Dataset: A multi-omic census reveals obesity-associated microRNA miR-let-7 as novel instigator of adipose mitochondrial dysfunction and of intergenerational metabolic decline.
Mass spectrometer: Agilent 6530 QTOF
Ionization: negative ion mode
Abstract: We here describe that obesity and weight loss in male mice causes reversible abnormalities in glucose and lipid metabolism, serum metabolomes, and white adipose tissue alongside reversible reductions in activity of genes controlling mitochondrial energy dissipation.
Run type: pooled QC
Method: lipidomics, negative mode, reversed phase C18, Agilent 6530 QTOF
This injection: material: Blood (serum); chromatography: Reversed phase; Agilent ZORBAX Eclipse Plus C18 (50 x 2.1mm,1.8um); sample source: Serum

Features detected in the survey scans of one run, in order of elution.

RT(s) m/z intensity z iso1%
331 805.985 9.4e2 - -
332 804.577 2.3e3 1 50
332 234.976 1.5e3 - -
332 197.049 1.0e3 - -
332 363.250 1.2e3 - -
332 977.585 1.1e3 1 41
332 745.557 2.1e3 - -
332 171.134 9.5e2 - -
333 871.535 1.7e3 - -
333 155.004 1.2e3 - -
333 855.593 2.2e3 - -
333 794.553 2.0e3 - -
333 218.008 1.6e3 - -
333 802.594 1.3e3 - -
333 1660.173 9.8e2 1 107
334 976.581 1.9e3 - -
334 870.603 1.9e3 - -
334 767.533 1.6e3 - -
334 841.606 1.5e3 - -
334 795.555 1.1e3 - -
334 949.595 9.1e2 - -
334 181.072 1.5e3 - -
335 851.600 1.2e3 - -
335 224.023 1.4e3 - -
335 1058.583 1.1e3 1 74
336 850.597 2.1e3 - -
336 240.057 1.1e3 - -
336 983.601 1.9e3 - -
336 787.613 1.3e3 - -
337 375.178 1.8e3 - -
337 856.603 1.5e3 - -
337 225.060 1.4e3 - -
337 1064.600 1.4e3 - -
337 225.003 9.4e2 - -
337 59.077 2.2e3 - -
337 277.189 1.1e3 - -
338 453.394 1.1e3 - -
338 253.032 1.1e3 - -
338 165.041 1.4e3 - -
338 306.027 1.3e3 - -
